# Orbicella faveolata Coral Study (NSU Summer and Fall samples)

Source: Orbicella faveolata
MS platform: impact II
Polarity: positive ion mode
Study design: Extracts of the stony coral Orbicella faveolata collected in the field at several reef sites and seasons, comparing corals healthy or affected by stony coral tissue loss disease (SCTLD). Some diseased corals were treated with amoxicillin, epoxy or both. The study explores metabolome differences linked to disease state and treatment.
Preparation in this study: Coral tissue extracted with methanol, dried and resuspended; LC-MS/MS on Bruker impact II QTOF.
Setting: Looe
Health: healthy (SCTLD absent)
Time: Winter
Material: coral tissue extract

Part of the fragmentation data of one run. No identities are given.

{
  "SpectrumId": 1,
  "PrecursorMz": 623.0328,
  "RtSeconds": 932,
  "data": [[125.9916,0.119],[184.0738,0.106],[186.9625,0.058],[269.9383,0.092],[289.9432,0.157],[290.9282,0.092],[331.9525,0.166],[333.9495,0.084],[351.9611,0.141],[353.9567,0.056],[393.9705,0.330],[413.9774,0.159],[415.9733,0.090],[455.9877,0.201],[475.9943,0.230],[477.9898,0.269],[540.0070,0.589],[558.0179,0.223],[623.0310,1.000]]
}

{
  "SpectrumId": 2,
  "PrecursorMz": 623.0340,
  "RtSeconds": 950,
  "data": [[125.9920,0.085],[184.0738,0.168],[186.9635,0.061],[248.9793,0.054],[267.9433,0.063],[269.9384,0.119],[274.9319,0.103],[287.9482,0.107],[288.9310,0.051],[289.9442,0.190],[290.9274,0.117],[291.9401,0.107],[292.9237,0.070],[309.9528,0.061],[311.9476,0.107],[329.9598,0.091],[331.9550,0.240],[333.9502,0.083],[349.9643,0.069],[351.9615,0.200],[352.9466,0.064],[353.9561,0.090],[354.9421,0.051],[373.9660,0.085],[393.9717,0.383],[395.9655,0.075],[413.9774,0.261],[415.9720,0.237],[455.9893,0.309],[457.9827,0.097],[475.9945,0.330],[477.9905,0.485],[540.0061,0.825],[541.0103,0.111],[558.0175,0.300],[623.0319,1.000]]
}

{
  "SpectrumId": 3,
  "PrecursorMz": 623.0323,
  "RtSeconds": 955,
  "data": [[125.9914,0.100],[184.0733,0.215],[245.9358,0.071],[267.9401,0.081],[269.9368,0.171],[287.9467,0.097],[289.9443,0.204],[290.9268,0.130],[291.9380,0.124],[292.9242,0.071],[309.9510,0.071],[311.9479,0.116],[329.9572,0.110],[331.9527,0.273],[333.9507,0.096],[349.9651,0.086],[351.9615,0.173],[352.9425,0.100],[353.9545,0.080],[373.9641,0.065],[393.9705,0.411],[413.9774,0.330],[415.9727,0.233],[455.9878,0.332],[457.9858,0.086],[475.9943,0.332],[477.9899,0.370],[540.0059,0.839],[541.0074,0.109],[558.0174,0.269],[623.0320,1.000]]
}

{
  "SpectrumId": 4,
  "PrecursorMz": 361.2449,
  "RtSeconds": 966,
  "data": [[100.9369,0.044],[102.9525,0.084],[104.9681,0.407],[122.9782,0.163],[361.2442,1.000]]
}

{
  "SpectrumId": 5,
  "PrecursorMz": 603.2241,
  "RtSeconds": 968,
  "data": [[104.1067,0.057],[184.0733,0.068],[444.2295,0.077],[455.2240,0.037],[471.2178,0.107],[472.2249,0.095],[473.2282,0.038],[481.2015,0.032],[482.2105,0.096],[483.1865,0.109],[483.2154,0.104],[484.1879,0.132],[485.1954,0.064],[488.2206,0.095],[497.1978,0.145],[498.2052,1.000],[499.2124,0.939],[500.2166,0.365],[501.2235,0.082],[512.1859,0.050],[516.2172,0.065],[520.2115,0.090],[521.2143,0.034],[526.2023,0.068],[527.2084,0.686],[528.2127,0.258],[529.1884,0.133],[530.1902,0.047],[543.2044,0.063],[544.2095,0.056],[548.2073,0.038],[603.2224,0.437]]
}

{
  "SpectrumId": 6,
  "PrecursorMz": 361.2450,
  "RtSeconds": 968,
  "data": [[102.9523,0.070],[104.9679,0.369],[122.9783,0.139],[361.2442,1.000]]
}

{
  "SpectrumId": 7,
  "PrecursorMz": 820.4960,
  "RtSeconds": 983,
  "data": [[86.0965,0.070],[111.0443,0.039],[137.0601,0.177],[146.9815,0.059],[184.0736,1.000],[231.1754,0.059],[249.1848,0.116],[277.1801,0.497],[278.1835,0.075],[341.3051,0.063],[351.2181,0.038],[364.2114,0.031],[617.4771,0.078],[635.4827,0.055],[802.4846,0.097],[803.4874,0.043],[818.5969,0.076],[820.4937,0.232]]
}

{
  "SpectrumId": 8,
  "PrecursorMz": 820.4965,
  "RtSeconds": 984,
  "data": [[86.0966,0.044],[137.0596,0.159],[146.9818,0.044],[184.0734,1.000],[185.0761,0.045],[203.1796,0.031],[231.1745,0.069],[249.1848,0.103],[277.1798,0.487],[278.1832,0.083],[341.3053,0.069],[351.2154,0.044],[617.4748,0.065],[618.4792,0.034],[635.4850,0.057],[802.4835,0.087],[803.4846,0.033],[818.6005,0.088],[820.4946,0.221]]
}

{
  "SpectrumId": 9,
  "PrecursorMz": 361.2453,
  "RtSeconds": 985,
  "data": [[102.9526,0.048],[104.9679,0.208],[122.9790,0.105],[361.2441,1.000]]
}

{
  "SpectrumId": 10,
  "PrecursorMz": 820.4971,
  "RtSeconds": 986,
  "data": [[86.0962,0.068],[111.0438,0.035],[137.0597,0.172],[146.9815,0.051],[184.0731,1.000],[185.0772,0.043],[203.1803,0.031],[231.1748,0.075],[249.1851,0.111],[277.1799,0.575],[278.1832,0.095],[341.3049,0.072],[351.2178,0.036],[364.2130,0.032],[617.4758,0.093],[635.4865,0.066],[802.4830,0.094],[803.4896,0.032],[818.5990,0.089],[820.4948,0.235]]
}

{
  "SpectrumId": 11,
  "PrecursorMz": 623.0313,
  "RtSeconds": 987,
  "data": [[125.9932,0.095],[184.0744,0.092],[186.9630,0.076],[248.9805,0.071],[269.9380,0.107],[287.9477,0.092],[289.9442,0.160],[290.9285,0.100],[291.9396,0.108],[311.9489,0.094],[329.9598,0.074],[331.9543,0.180],[333.9485,0.095],[351.9611,0.195],[352.9440,0.080],[353.9582,0.109],[393.9704,0.404],[413.9761,0.249],[415.9734,0.169],[455.9880,0.234],[457.9838,0.078],[475.9941,0.293],[477.9892,0.418],[540.0064,0.788],[541.0099,0.089],[558.0170,0.255],[623.0306,1.000]]
}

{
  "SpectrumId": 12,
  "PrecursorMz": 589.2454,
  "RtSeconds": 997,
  "data": [[485.2352,0.089],[529.2224,0.129],[530.2338,0.149],[531.2390,0.048],[587.2288,0.113],[589.2422,1.000]]
}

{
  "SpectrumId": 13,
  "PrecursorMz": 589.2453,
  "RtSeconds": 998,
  "data": [[485.2353,0.089],[529.2237,0.127],[530.2338,0.109],[531.2320,0.039],[587.2272,0.093],[589.2433,1.000]]
}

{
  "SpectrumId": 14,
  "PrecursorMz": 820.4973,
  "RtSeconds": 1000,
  "data": [[86.0963,0.049],[111.0440,0.038],[124.9994,0.030],[137.0596,0.205],[146.9821,0.038],[184.0731,1.000],[185.0765,0.045],[203.1792,0.043],[231.1736,0.068],[249.1847,0.142],[277.1797,0.610],[278.1828,0.110],[341.3049,0.081],[351.2171,0.042],[364.2108,0.036],[617.4767,0.090],[618.4801,0.034],[635.4860,0.059],[802.4831,0.096],[803.4869,0.037],[818.5982,0.068],[820.4939,0.279]]
}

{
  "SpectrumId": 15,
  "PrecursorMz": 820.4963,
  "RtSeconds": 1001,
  "data": [[86.0964,0.044],[111.0442,0.032],[137.0598,0.179],[146.9816,0.042],[184.0735,1.000],[185.0772,0.039],[203.1794,0.033],[231.1745,0.059],[249.1856,0.114],[277.1799,0.497],[278.1834,0.080],[341.3062,0.069],[364.2123,0.033],[617.4756,0.084],[618.4798,0.032],[635.4868,0.052],[802.4855,0.073],[803.4871,0.041],[818.6002,0.073],[820.4946,0.215]]
}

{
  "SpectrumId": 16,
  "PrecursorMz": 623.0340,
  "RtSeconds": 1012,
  "data": [[125.9911,0.105],[269.9363,0.104],[287.9456,0.071],[289.9431,0.131],[290.9264,0.088],[291.9383,0.092],[309.9502,0.080],[311.9500,0.081],[329.9594,0.095],[331.9542,0.230],[351.9594,0.147],[353.9555,0.085],[393.9691,0.362],[413.9768,0.225],[415.9720,0.153],[455.9878,0.212],[475.9934,0.276],[477.9887,0.367],[540.0053,0.690],[558.0168,0.259],[623.0295,1.000]]
}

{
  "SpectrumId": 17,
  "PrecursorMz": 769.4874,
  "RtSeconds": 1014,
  "data": [[86.0961,0.039],[93.0690,0.037],[105.0694,0.034],[107.0855,0.035],[119.0858,0.040],[161.1331,0.053],[184.0730,1.000],[185.0767,0.052],[257.1901,0.033],[259.2047,0.032],[331.2266,0.059],[333.2414,0.086],[344.3525,0.160],[607.4343,0.038],[751.4718,0.036]]
}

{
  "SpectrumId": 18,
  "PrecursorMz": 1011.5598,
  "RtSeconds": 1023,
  "data": [[587.2275,1.000],[588.2310,0.386],[589.2370,0.107]]
}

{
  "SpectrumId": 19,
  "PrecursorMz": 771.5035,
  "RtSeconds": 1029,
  "data": [[86.0959,0.045],[104.1071,0.032],[119.0853,0.034],[133.1011,0.036],[161.1326,0.050],[184.0733,1.000],[185.0770,0.064],[259.2060,0.040],[333.2423,0.138],[344.3527,0.172],[345.3564,0.046],[609.4515,0.030],[768.5886,0.032]]
}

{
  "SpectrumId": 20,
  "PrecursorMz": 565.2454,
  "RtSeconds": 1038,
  "data": [[184.0732,0.055],[452.2203,0.066],[503.2450,0.215],[521.2554,0.092],[537.2504,0.083],[565.2430,1.000]]
}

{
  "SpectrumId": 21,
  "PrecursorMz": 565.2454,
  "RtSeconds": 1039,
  "data": [[184.0730,0.057],[420.2306,0.055],[452.2269,0.070],[477.2617,0.075],[503.2445,0.156],[521.2531,0.100],[537.2491,0.098],[565.2438,1.000]]
}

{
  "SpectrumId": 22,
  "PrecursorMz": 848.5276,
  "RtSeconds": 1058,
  "data": [[95.0853,0.039],[104.1070,0.045],[111.0437,0.044],[137.0593,0.261],[179.1055,0.034],[184.0735,0.660],[185.0756,0.035],[193.1234,0.031],[196.0734,0.052],[231.2123,0.058],[241.1955,0.031],[259.2042,0.146],[277.2163,0.219],[278.2195,0.037],[305.2112,1.000],[306.2147,0.194],[341.3048,0.156],[354.3016,0.037],[379.2471,0.061],[392.2415,0.051],[425.3412,0.037],[645.5054,0.169],[646.5106,0.068],[663.5174,0.112],[664.5202,0.040],[830.5155,0.166],[831.5160,0.075],[848.5259,0.541]]
}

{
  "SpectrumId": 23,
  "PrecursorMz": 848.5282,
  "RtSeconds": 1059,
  "data": [[95.0853,0.035],[104.1082,0.044],[109.1012,0.032],[111.0434,0.047],[137.0601,0.297],[138.0620,0.039],[179.1064,0.033],[184.0735,0.603],[191.1072,0.036],[193.1224,0.043],[196.0736,0.064],[207.1380,0.030],[231.2114,0.054],[259.2051,0.118],[277.2167,0.222],[278.2200,0.044],[305.2113,1.000],[306.2145,0.202],[341.3048,0.156],[342.3091,0.032],[379.2490,0.055],[392.2431,0.059],[425.3418,0.053],[645.5087,0.160],[646.5082,0.066],[663.5167,0.112],[664.5193,0.050],[830.5156,0.172],[831.5195,0.089],[848.5267,0.559]]
}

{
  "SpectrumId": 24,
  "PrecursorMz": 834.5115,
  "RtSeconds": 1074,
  "data": [[86.0965,0.032],[104.1069,0.031],[111.0444,0.047],[137.0594,0.237],[184.0732,0.818],[203.1790,0.032],[231.1746,0.101],[249.1851,0.191],[250.1876,0.033],[277.1798,1.000],[278.1826,0.187],[295.1919,0.035],[341.3053,0.067],[351.2180,0.038],[364.2132,0.058],[617.4772,0.100],[618.4806,0.040],[649.5015,0.110],[650.5038,0.042],[802.4861,0.097],[803.4894,0.043],[834.5116,0.444]]
}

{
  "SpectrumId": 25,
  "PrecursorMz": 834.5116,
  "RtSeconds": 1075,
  "data": [[111.0438,0.033],[137.0599,0.226],[184.0735,0.717],[203.1797,0.038],[231.1752,0.106],[249.1861,0.198],[277.1802,1.000],[278.1839,0.155],[341.3047,0.058],[351.2190,0.040],[364.2114,0.055],[617.4780,0.130],[618.4819,0.047],[649.5037,0.115],[650.5064,0.049],[802.4860,0.102],[803.4882,0.056],[832.5712,0.033],[834.5114,0.447]]
}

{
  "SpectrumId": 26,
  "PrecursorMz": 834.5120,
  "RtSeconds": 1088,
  "data": [[111.0441,0.041],[137.0596,0.204],[184.0731,0.388],[203.1792,0.039],[231.1740,0.111],[249.1851,0.185],[250.1884,0.032],[277.1794,1.000],[278.1829,0.167],[341.3043,0.058],[351.2182,0.034],[364.2120,0.055],[617.4772,0.130],[618.4811,0.044],[649.5019,0.116],[650.5057,0.047],[802.4846,0.102],[803.4866,0.040],[834.5106,0.425]]
}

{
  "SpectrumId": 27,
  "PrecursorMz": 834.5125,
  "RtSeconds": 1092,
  "data": [[111.0437,0.034],[137.0594,0.234],[184.0727,0.625],[203.1786,0.046],[231.1743,0.088],[249.1850,0.177],[250.1887,0.032],[277.1794,1.000],[278.1830,0.162],[341.3038,0.055],[351.2175,0.037],[364.2118,0.048],[617.4752,0.111],[618.4794,0.037],[649.5010,0.109],[650.5063,0.038],[802.4833,0.104],[803.4882,0.039],[834.5089,0.417]]
}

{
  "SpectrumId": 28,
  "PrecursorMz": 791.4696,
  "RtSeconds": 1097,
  "data": [[86.0964,0.036],[124.9996,0.033],[184.0732,1.000],[517.2773,0.033],[791.4672,0.199]]
}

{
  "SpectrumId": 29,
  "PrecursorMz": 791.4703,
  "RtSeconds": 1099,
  "data": [[86.0960,0.039],[124.9996,0.034],[184.0731,1.000],[791.4680,0.200]]
}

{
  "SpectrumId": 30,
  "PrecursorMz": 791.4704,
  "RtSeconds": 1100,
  "data": [[86.0963,0.036],[184.0733,1.000],[791.4685,0.166]]
}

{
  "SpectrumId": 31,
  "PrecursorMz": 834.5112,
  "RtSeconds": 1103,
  "data": [[86.0963,0.048],[104.1067,0.050],[111.0436,0.038],[137.0593,0.208],[184.0734,1.000],[185.0767,0.044],[203.1791,0.048],[231.1745,0.091],[249.1848,0.193],[250.1879,0.035],[277.1802,0.980],[278.1837,0.140],[295.1920,0.036],[341.3046,0.056],[351.2183,0.036],[364.2130,0.062],[617.4788,0.103],[618.4804,0.045],[649.4999,0.118],[650.5060,0.050],[802.4847,0.088],[803.4866,0.046],[834.5109,0.407]]
}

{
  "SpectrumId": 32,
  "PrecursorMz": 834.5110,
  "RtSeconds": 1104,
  "data": [[104.1065,0.051],[111.0433,0.036],[137.0593,0.192],[184.0732,1.000],[185.0767,0.038],[203.1792,0.035],[231.1740,0.079],[249.1851,0.178],[250.1882,0.033],[277.1797,0.891],[278.1838,0.175],[341.3034,0.055],[351.2167,0.038],[364.2123,0.047],[617.4779,0.121],[618.4806,0.037],[649.5023,0.096],[650.5071,0.044],[802.4836,0.085],[803.4880,0.035],[834.5108,0.395]]
}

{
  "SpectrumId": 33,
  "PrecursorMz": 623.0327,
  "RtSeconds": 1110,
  "data": [[125.9908,0.126],[186.9623,0.085],[245.9384,0.070],[269.9372,0.165],[287.9491,0.080],[289.9419,0.175],[290.9270,0.102],[309.9518,0.085],[331.9538,0.306],[333.9487,0.079],[351.9617,0.221],[353.9553,0.093],[393.9724,0.510],[395.9672,0.094],[413.9767,0.318],[415.9725,0.261],[455.9870,0.308],[457.9850,0.107],[475.9938,0.346],[477.9895,0.496],[540.0064,0.777],[541.0084,0.088],[558.0173,0.303],[623.0307,1.000]]
}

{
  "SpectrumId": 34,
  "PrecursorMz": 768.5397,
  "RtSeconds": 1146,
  "data": [[86.0958,0.049],[104.1068,0.362],[132.1016,0.100],[184.0732,1.000],[185.0754,0.044],[766.5705,0.035],[768.5385,0.263]]
}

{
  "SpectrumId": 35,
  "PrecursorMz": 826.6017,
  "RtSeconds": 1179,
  "data": [[86.0961,0.043],[104.1069,0.290],[132.1017,0.099],[184.0730,1.000],[185.0762,0.095],[823.5787,0.033],[823.6354,0.048],[824.5776,0.054],[824.6454,0.097],[826.6016,0.413]]
}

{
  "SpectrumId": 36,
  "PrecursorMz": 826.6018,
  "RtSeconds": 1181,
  "data": [[86.0957,0.049],[104.1066,0.292],[105.1095,0.031],[124.9997,0.033],[132.1017,0.112],[184.0732,1.000],[185.0761,0.090],[823.5766,0.040],[823.6386,0.048],[824.5784,0.054],[824.6463,0.105],[826.6008,0.478]]
}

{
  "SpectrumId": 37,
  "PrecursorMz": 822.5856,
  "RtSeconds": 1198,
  "data": [[86.0962,0.049],[104.1067,1.000],[105.1102,0.054],[132.1015,0.347],[178.1074,0.069],[184.0730,0.391],[820.5692,0.295],[822.5848,0.958]]
}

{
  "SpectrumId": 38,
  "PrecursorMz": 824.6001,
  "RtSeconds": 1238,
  "data": [[86.0965,0.047],[104.1068,1.000],[105.1100,0.060],[132.1017,0.335],[178.1075,0.062],[184.0731,0.360],[822.5862,0.411],[824.6004,0.780]]
}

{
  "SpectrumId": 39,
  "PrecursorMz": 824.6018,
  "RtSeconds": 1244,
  "data": [[86.0959,0.047],[104.1065,0.955],[105.1099,0.060],[132.1017,0.357],[133.1041,0.034],[178.1071,0.070],[184.0727,0.416],[185.0760,0.029],[822.5848,0.252],[824.5992,1.000]]
}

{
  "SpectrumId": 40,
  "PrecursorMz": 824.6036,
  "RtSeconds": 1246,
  "data": [[86.0962,0.043],[104.1068,1.000],[105.1102,0.050],[132.1015,0.330],[178.1070,0.053],[184.0732,0.463],[822.5842,0.184],[824.5995,0.944]]
}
